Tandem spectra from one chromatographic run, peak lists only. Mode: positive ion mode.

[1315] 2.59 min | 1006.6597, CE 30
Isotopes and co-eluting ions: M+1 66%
92.1002  762
92.1064  874
219.1753  702
321.1325  891
347.3492  376
377.1954  870
415.1736  963
471.2378  380
487.1935  961
505.2171  423
581.3104  432
599.3235  436
635.2407  1000
744.4548  383

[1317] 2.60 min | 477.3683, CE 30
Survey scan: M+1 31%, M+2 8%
51.9688  22
59.0612  1000
92.1018  104
466.6776  30

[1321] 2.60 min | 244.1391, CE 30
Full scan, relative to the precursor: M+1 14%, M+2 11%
64.0738  56
98.1087  52
101.0086  283
119.0191  1000
124.0253  60
137.0297  260
142.0348  599
143.0553  62
148.9330  51
160.0450  168
161.0656  837
179.0762  364
184.0821  84

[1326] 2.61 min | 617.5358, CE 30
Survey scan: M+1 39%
59.0612  1000
150.1024  20
510.4422  21

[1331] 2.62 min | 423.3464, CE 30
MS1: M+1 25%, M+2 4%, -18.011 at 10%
57.0707  1000
59.0613  471
64.9691  273
71.0862  479
83.0862  313
85.1017  543
85.8797  275
92.1026  766
118.8638  314
165.0908  526

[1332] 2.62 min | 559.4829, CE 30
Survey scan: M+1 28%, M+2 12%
59.0613  436
72.9417  153
247.1814  267
248.1651  558
265.1915  394
281.2946  407
282.2788  1000
289.8664  187
299.3083  377
303.2438  215
354.4127  197

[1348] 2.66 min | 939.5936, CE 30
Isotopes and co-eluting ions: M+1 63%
92.1013  79
92.1060  55
142.9451  44
661.4084  54
939.5922  1000

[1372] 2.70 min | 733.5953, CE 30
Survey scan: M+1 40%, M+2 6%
56.0385  36
86.0970  70
141.8718  42
176.8080  42
184.0733  1000
437.7363  53
438.0163  44
597.9139  54

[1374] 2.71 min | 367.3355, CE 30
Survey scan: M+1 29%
81.0705  536
92.1051  600
95.0857  470
97.1015  263
105.0702  275
109.1016  438
132.0933  231
133.1019  331
145.1012  536
147.1161  259
159.1163  328
196.9255  259
285.2988  333
367.3343  1000

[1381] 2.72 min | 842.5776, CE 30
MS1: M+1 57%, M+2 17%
59.0613  1000
92.1049  189
111.0456  52
184.0738  234
210.2334  53
214.8819  58
219.2249  55
587.0825  60

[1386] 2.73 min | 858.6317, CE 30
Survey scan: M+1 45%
76.9323  106
92.1029  214
145.9490  106
184.0734  1000
197.8181  132
207.9981  149
224.2482  102
228.8922  129
337.0786  114
465.2398  147
591.7740  118
779.2222  120

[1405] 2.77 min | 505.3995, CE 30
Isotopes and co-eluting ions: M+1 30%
59.0613  1000
72.0415  43
92.1032  176
424.2878  48
431.3326  51

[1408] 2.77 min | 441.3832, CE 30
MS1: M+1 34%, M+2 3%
53.9218  59
59.0613  1000
70.9774  66
92.1008  312
92.1071  100
230.9379  70

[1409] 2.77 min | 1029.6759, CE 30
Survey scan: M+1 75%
79.9312  792
137.8441  764
208.0523  967
208.1335  853
215.9199  831
505.7631  901
625.5067  1000
702.8729  936

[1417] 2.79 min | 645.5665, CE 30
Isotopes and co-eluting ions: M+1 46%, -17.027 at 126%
59.0613  1000
81.9144  43
92.1006  177
92.1068  86
140.1459  42
145.9054  45
492.9662  46
608.7480  44

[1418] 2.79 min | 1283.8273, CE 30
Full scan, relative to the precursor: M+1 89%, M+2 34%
92.1034  1000
799.3027  263
1057.7793  300
1264.6759  292

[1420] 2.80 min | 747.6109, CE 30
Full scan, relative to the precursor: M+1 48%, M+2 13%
59.0612  84
71.1419  60
79.7191  65
88.6082  64
119.5539  69
184.0735  1000
310.2806  71

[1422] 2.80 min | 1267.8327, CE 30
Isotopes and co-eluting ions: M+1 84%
92.1026  1000
254.7832  219
991.6099  262
1142.4219  230

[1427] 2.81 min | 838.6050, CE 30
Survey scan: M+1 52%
67.0550  26
79.0547  25
81.0706  36
86.0971  63
91.0546  27
92.1017  30
93.0704  26
95.0860  38
109.1017  23
125.0003  25
184.0732  1000
367.3205  43
653.5483  99
780.5530  24

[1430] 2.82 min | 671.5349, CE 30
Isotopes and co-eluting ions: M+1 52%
59.0613  1000
87.9522  59
92.1009  132
92.1063  137
122.0058  58
161.1637  71
194.8676  67

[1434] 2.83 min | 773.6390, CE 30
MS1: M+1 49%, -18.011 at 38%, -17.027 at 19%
59.0611  676
92.1047  509
166.1912  253
184.0731  1000
378.1162  228
472.5352  267
601.8135  255

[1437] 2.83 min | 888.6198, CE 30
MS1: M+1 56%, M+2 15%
72.9417  25
86.0968  84
92.1028  123
95.8871  28
125.0001  36
184.0732  1000
195.1111  26
270.3285  27
339.6577  31

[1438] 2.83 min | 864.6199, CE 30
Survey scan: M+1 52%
86.0971  50
92.1032  22
124.9999  23
184.0732  1000

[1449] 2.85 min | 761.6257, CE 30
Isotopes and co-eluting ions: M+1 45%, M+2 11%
86.0970  49
184.0732  1000

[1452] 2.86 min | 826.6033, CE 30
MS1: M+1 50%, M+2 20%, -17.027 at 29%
86.0968  47
92.1010  56
95.0855  20
100.1370  23
104.1072  28
184.0733  1000
388.7968  24
392.1262  23
494.7096  23
768.5622  27

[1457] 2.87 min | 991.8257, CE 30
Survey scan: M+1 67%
92.1009  1000
147.0008  479
160.9213  412
181.0081  467
213.2707  461
366.1365  524
490.1923  545
963.4285  556

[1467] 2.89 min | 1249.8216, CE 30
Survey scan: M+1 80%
92.1004  1000
97.9642  458
157.2054  556
174.2153  538
266.7984  493
572.9426  605
791.4227  715

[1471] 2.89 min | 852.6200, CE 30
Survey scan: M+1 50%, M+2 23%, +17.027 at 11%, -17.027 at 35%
86.0970  68
92.1002  71
184.0732  1000
271.8003  43
288.1577  39
462.1573  41
626.1345  40

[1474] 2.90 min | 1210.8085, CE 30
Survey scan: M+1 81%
92.1016  66
148.8167  22
161.0956  20
203.1064  123
217.1591  26
219.1746  68
259.1690  1000
259.1966  36
415.1784  39
619.2897  27
688.0610  23
1126.6621  21

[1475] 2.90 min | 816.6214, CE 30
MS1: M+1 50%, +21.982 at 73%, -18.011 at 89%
86.0970  54
184.0732  1000
758.5670  23

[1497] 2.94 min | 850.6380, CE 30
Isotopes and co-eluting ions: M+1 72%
86.0969  71
131.0765  57
159.8976  70
184.0730  1000
292.1419  53
544.8381  58
555.5706  50

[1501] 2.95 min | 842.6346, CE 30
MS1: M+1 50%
86.0970  49
125.0001  22
184.0731  1000
784.5841  22

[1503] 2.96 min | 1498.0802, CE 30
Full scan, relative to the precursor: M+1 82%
108.9267  108
184.0731  1000
357.8517  129
473.5468  129
537.3883  128
1025.2216  140
1444.1432  141

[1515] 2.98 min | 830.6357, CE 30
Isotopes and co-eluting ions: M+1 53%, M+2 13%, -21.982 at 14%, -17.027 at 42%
86.0969  70
124.9995  23
146.9816  31
184.0732  1000
185.0766  24
396.9593  23
538.3649  24
602.8273  23
647.4955  66

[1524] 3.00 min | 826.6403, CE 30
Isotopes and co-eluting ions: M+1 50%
86.0971  55
92.1012  20
184.0732  1000

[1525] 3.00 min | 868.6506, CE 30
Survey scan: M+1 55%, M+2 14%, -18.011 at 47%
86.0970  55
92.1019  47
184.0731  1000

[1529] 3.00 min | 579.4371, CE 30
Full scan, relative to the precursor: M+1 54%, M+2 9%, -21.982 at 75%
92.1011  423
195.1469  449
211.0940  1000
344.1591  478
579.4389  779

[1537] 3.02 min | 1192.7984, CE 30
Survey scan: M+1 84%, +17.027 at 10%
92.1051  82
188.0836  51
203.1064  83
251.8809  33
259.1689  1000
681.6240  44
1008.0234  41

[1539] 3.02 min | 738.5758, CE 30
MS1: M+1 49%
92.1033  435
130.1162  57
184.0733  1000
267.9058  61
408.7119  59
717.2303  64

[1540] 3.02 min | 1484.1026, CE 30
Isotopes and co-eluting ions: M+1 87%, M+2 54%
122.0529  231
142.0812  304
164.2143  259
184.0733  1000
346.8256  293
1343.5781  315

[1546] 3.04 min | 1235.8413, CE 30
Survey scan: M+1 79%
92.1006  903
92.1061  1000
143.9801  406
310.1173  432
395.0200  432
402.2279  423
450.9557  494
516.4470  467
549.1096  503
754.2162  481

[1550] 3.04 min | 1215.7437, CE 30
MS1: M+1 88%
92.1048  295
201.8481  103
345.3632  117
1215.7468  1000

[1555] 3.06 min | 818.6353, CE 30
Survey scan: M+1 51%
86.0970  81
92.1036  37
184.0732  1000
677.5477  24

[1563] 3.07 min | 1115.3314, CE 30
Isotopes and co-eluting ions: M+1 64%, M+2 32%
89.7496  894
145.6260  884
164.2701  923
756.7407  1000

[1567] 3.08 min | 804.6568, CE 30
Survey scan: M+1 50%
86.0971  58
92.1032  34
125.0000  24
184.0733  1000

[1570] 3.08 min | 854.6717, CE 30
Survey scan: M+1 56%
86.0970  56
124.9995  22
184.0732  1000
185.0765  21

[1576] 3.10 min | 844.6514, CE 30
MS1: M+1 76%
86.0969  134
89.0248  89
92.1031  116
184.0733  1000
191.1585  101
516.6168  118
594.4243  124
771.8348  135

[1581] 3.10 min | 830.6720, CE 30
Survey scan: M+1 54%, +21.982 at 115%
86.0971  43
92.1042  64
184.0732  1000
772.6211  27

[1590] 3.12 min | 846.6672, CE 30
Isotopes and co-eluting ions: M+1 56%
86.0971  54
92.1022  40
184.0732  1000
788.6118  26

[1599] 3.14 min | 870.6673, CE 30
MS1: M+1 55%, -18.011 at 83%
66.9513  168
90.8710  254
92.1001  470
92.1060  445
114.0406  203
164.9606  205
184.0739  1000
244.1149  208
309.2933  225
539.2151  252

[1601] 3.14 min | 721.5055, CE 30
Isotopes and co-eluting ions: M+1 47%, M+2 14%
59.0612  1000

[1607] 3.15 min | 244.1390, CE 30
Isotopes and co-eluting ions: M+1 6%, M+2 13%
101.0087  237
101.9501  151
119.0191  920
119.9605  46
124.0244  75
137.0292  266
142.0349  567
142.9766  40
160.0455  154
160.9868  63
161.0657  1000
179.0763  401
179.9563  55
184.0820  64

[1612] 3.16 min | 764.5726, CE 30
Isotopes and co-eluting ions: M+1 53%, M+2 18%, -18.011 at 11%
60.0817  48
102.1281  1000

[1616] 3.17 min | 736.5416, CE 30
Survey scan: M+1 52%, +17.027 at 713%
55.9906  106
74.0972  1000
92.1045  148
207.9370  105
513.4552  128

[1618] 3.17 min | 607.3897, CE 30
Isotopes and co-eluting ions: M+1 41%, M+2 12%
79.9797  217
162.8777  229
177.0786  258
209.8949  216
240.0640  257
244.1299  242
305.0209  221
424.7038  231
439.2046  284
495.2623  1000

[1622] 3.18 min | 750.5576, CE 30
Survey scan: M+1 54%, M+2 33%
88.1126  1000
92.1008  24
92.1067  22

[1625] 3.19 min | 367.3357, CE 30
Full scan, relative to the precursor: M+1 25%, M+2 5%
78.9599  311
81.0708  682
92.1029  376
127.8550  446
131.0861  480
145.1014  500
147.1166  574
159.1167  581
367.3346  1000

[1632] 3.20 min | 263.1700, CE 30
101.0085  252
101.9502  181
116.0704  51
119.0191  887
119.9611  84
132.1383  613
137.0294  279
143.0553  52
160.9863  47
161.0417  67
161.0656  1000
179.0762  430
180.0173  56
203.1129  62

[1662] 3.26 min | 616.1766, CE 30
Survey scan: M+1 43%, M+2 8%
74.0043  386
142.1707  403
546.9050  507
616.1769  1000

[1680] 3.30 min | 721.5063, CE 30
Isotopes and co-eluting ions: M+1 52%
59.0612  1000
92.1018  209
116.9535  85
529.2781  109
575.8650  107

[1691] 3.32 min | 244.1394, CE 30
92.1050  104
101.0087  260
101.9502  175
119.0190  1000
119.9605  58
124.0244  42
137.0293  250
142.0350  610
160.0456  183
160.9869  95
161.0406  55
161.0657  782
179.0762  386
184.0816  49

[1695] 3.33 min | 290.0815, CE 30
52.0560  60
112.8728  70
120.9946  74
126.1123  72
169.0861  162
187.9774  303
205.9879  1000
246.0183  211

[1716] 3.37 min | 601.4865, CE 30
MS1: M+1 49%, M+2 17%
59.0611  1000
92.1043  983
92.8592  686
228.9996  903
252.1610  746
289.2868  852
316.8501  835
466.7144  804

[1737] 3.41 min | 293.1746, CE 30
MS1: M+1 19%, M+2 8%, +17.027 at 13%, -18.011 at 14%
92.1053  343
101.0598  169
237.1121  261
293.1739  1000

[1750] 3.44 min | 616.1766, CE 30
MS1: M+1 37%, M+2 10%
281.8289  772
289.9284  837
383.3112  812
496.9352  805
616.1741  1000

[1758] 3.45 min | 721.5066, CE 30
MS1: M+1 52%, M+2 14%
59.0612  1000
92.1045  602
95.0853  137
160.1969  173
301.1785  175
584.4650  191
621.5357  170

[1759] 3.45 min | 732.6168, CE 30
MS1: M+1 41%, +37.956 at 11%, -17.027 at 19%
92.1050  1000
95.9788  389
109.9367  353
120.9956  785
131.9264  462
170.0549  369
184.0735  903
186.8405  372
194.9176  381
354.2769  432
433.7374  431
445.8568  395
703.9089  402

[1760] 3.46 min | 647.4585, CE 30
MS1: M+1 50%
66.9440  301
67.9267  401
92.1049  494
647.4576  1000

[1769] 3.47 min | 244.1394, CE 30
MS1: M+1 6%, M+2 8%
92.1023  132
101.0088  316
101.9505  330
104.9576  62
119.0192  1000
137.0294  314
142.0348  697
160.0456  194
160.9868  75
161.0439  65
161.0659  856
163.1903  74
179.0765  599
179.9573  82

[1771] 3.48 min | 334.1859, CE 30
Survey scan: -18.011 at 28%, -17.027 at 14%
73.8827  967
311.4085  862
332.0555  1000

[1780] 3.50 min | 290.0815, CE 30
92.1039  82
101.0599  39
101.9315  40
115.8503  40
127.0758  49
169.0855  81
187.9764  221
205.9876  1000
246.0191  111
248.0340  78

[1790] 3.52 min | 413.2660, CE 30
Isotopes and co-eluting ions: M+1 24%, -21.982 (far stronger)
59.0612  589
86.0369  367
92.1002  890
92.1062  982
130.8931  466
135.0803  487
191.1067  1000
265.8985  396
345.6995  499
413.2654  604

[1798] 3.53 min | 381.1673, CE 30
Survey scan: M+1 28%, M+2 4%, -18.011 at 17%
66.9932  201
153.1681  275
200.8405  203
290.7776  208
381.1666  1000

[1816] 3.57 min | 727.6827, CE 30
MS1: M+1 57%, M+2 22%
67.0918  160
118.1590  232
151.9520  196
151.9659  215
155.0190  211
171.0131  1000
391.3055  403
518.3583  248
643.5789  260

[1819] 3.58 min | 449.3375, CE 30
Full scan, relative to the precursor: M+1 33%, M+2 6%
59.0612  1000
92.1040  140
95.9614  56
99.0995  53
193.9970  54
207.9027  53

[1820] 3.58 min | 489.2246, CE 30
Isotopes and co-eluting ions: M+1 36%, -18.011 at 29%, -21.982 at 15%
52.9127  219
59.0612  599
92.1056  405
130.0672  231
346.3567  250
361.9587  264
378.8559  268
489.2215  1000

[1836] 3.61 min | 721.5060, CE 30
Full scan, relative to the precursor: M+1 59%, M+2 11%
51.0102  187
52.9686  216
59.0611  1000
61.0139  206
66.9795  226
92.1002  462
92.1061  440
150.8085  227
193.9444  275
210.9107  228
348.8930  229

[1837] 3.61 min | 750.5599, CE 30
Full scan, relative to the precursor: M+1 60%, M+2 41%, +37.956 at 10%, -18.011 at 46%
85.0807  160
88.1128  1000
88.1174  146
92.1037  313
269.7599  173
282.9217  189
322.8370  179
514.9594  197
588.4455  199

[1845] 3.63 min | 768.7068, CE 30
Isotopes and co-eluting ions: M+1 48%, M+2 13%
57.0708  463
85.1017  296
92.1008  567
95.0860  335
151.8488  263
184.0736  1000
313.1100  264
461.3473  282
523.4709  523
554.4692  358

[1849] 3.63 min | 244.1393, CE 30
79.9376  97
101.0091  259
119.0192  1000
137.0293  217
142.0350  514
160.0456  171
161.0656  991
179.0765  681
226.8626  105

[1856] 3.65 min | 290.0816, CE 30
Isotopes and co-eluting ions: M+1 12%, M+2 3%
92.1030  62
145.9665  32
169.0850  72
184.1443  29
187.9770  192
192.1779  30
205.9874  1000
246.0182  95
247.9392  29
248.0346  63
278.2949  27

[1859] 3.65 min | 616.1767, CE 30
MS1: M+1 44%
188.8631  492
458.5106  588
518.4905  593
557.1583  713
600.2900  536
616.1690  1000

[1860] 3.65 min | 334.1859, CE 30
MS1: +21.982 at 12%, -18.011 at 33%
117.2340  801
121.4558  715
139.0247  792
145.2620  793
282.6487  1000
296.3257  817

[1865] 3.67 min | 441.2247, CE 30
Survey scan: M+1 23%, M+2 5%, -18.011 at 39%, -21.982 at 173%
92.1030  141
145.9299  126
185.1337  130
234.8305  134
371.9846  114
377.3789  135
441.2296  1000

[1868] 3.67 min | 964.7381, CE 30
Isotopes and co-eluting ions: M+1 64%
90.0816  780
96.8888  898
99.9536  837
170.9925  863
187.0513  1000
244.7887  854
463.7666  865
511.4370  981
511.5170  765
591.6512  877

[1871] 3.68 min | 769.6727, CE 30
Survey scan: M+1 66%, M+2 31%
54.3164  240
59.7314  223
78.8223  242
88.7709  288
105.7628  266
153.3240  309
184.0729  1000
740.3881  301

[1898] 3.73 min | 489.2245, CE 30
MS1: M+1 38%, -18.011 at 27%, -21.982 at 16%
59.0612  375
65.0590  154
92.1006  199
92.1058  185
310.2762  194
348.3019  186
489.2222  1000

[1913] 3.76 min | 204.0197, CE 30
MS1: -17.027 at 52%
92.1049  639
120.0198  418
125.9215  412
153.1850  410
161.9312  448
187.9765  1000

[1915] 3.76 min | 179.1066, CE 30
119.0856  326
121.0653  211
121.1012  430
137.0962  834
161.0960  308
179.1056  1000

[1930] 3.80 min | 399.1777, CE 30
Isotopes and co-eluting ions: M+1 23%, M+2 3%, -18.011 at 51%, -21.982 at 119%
59.0611  242
92.1019  113
92.1079  117
105.9459  94
399.1755  1000

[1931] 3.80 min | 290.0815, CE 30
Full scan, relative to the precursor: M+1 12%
145.9662  36
163.9771  42
169.0858  70
169.9665  40
187.9769  192
205.9875  1000
246.0195  145
248.0347  112

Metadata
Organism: Homo sapiens
Mass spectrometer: Thermo Q Exactive Orbitrap
Material: cultured CD34+-derived reticulocytes
Extract: MeOH:MeCN:H2O (5:3:2)
Method: lipidomics, positive mode
Dataset: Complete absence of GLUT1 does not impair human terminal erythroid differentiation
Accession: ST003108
